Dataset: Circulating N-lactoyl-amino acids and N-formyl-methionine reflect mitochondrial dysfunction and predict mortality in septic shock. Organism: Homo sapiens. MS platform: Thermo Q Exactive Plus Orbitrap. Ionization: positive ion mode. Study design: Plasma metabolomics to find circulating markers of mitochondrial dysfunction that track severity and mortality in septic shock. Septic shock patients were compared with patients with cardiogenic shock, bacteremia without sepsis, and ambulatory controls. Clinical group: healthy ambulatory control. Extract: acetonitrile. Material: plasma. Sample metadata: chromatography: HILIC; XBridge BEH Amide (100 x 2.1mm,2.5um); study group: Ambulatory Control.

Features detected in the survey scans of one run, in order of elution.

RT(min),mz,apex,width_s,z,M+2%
2.24,136.039,6.4e5,4,-,-
2.24,194.092,1.2e5,11,-,-
2.24,524.404,1.2e5,23,-,-
2.24,164.074,1.2e5,14,-,-
2.24,524.329,1.1e5,24,-,-
2.24,521.302,1.1e5,17,-,-
2.24,205.086,8.3e4,33,-,-
2.24,414.321,8.1e4,25,-,-
2.24,360.225,7.3e4,24,-,-
2.24,124.334,5.6e4,24,-,-
2.24,537.374,5.1e4,7,-,-
2.24,342.275,4.9e4,8,-,-
2.24,519.935,4.2e4,14,-,-
2.24,196.072,4.1e4,11,-,-
2.26,108.044,6.8e4,8,-,-
2.26,213.148,6.1e4,19,-,-
2.26,140.011,5.9e4,21,-,-
2.26,131.090,4.7e4,23,-,-
2.26,209.117,4.4e4,23,-,-
2.28,116.071,4.7e5,10,-,-
2.28,130.159,3.1e5,15,-,-
2.28,125.000,2.9e5,8,-,-
2.28,438.297,1.1e5,23,-,-
2.28,989.655,9.8e4,19,-,-
2.28,92.037,8.0e4,57,-,-
2.28,442.353,6.8e4,18,-,-
2.28,240.159,6.4e4,17,-,-
2.28,130.587,5.1e4,21,-,-
2.30,499.348,8.1e5,24,-,-
2.30,508.340,5.2e5,24,-,-
2.30,329.251,4.6e5,26,-,-
2.30,520.299,3.9e5,25,-,-
2.30,520.287,1.5e5,21,-,-
2.30,528.309,1.0e5,24,-,-
2.30,123.092,9.4e4,18,-,-
2.30,495.964,8.5e4,18,-,-
2.30,564.306,7.3e4,13,-,-
2.30,492.308,6.6e4,22,-,-
2.30,964.644,6.0e4,10,-,-
2.30,279.101,4.8e4,21,-,-
2.32,578.392,9.3e5,11,1,-
2.32,508.376,6.5e5,25,-,-
2.32,520.308,3.0e5,15,-,-
2.32,153.061,2.1e5,13,-,-
2.32,496.708,1.1e5,19,-,-
2.32,468.186,9.0e4,33,-,-
2.32,92.049,6.3e4,6,-,-
2.32,327.008,6.1e4,37,-,-
2.32,169.170,4.6e4,13,-,-
2.32,166.062,4.4e4,17,-,-
2.34,177.066,7.4e5,13,1,-
2.34,453.194,2.8e5,29,-,-
2.34,497.381,2.3e5,26,-,-
2.34,510.393,1.2e5,21,-,-
2.34,130.086,1.1e5,25,-,-
2.34,259.133,8.9e4,29,-,-
2.34,115.050,6.3e4,16,-,-
2.34,520.734,5.3e4,16,-,-
2.34,197.001,4.5e4,19,-,-
2.36,526.292,1.2e6,25,1,-
2.36,116.071,1.1e6,10,1,4
2.36,496.310,9.0e5,23,1,-
2.36,496.302,8.8e5,23,1,-
2.36,183.113,5.5e5,12,-,-
2.36,137.043,2.3e5,11,-,-
2.36,478.329,2.2e5,17,-,-
2.36,127.087,1.6e5,12,-,-
2.36,496.280,1.5e5,10,-,-
2.36,108.044,1.4e5,11,-,-
2.36,259.177,1.1e5,10,-,-
2.36,412.305,1.1e5,28,-,-
2.36,963.641,1.0e5,12,-,-
2.36,339.236,9.1e4,18,-,-
2.36,500.351,8.2e4,24,-,-
2.36,977.655,8.0e4,10,1,-
2.36,110.184,5.8e4,15,-,-
2.36,89.071,5.7e4,12,-,-
2.36,975.636,5.7e4,13,-,-
2.36,330.254,5.4e4,26,-,-
2.36,416.337,5.2e4,19,-,-
2.36,163.133,4.8e4,7,-,-
2.36,416.351,4.7e4,12,-,-
2.38,218.150,2.4e5,10,-,-
2.38,151.061,9.3e4,11,-,-
2.38,777.987,6.4e4,10,-,-
2.38,990.658,5.6e4,16,-,-
2.38,194.081,5.3e4,12,-,-
2.38,235.173,5.2e4,11,-,-
2.38,115.095,5.0e4,18,-,-
2.38,462.201,4.6e4,7,-,-
2.38,213.160,4.4e4,11,-,-
2.38,279.123,4.4e4,13,-,-
2.38,275.187,4.3e4,9,-,-
2.38,529.312,4.1e4,8,-,-
2.38,600.326,4.0e4,5,-,-
2.40,558.295,3.8e5,14,1,-
2.40,540.365,2.4e5,27,1,-
2.40,997.623,7.8e4,19,1,-
2.40,147.076,7.6e4,7,-,-
2.40,540.305,7.0e4,9,-,-
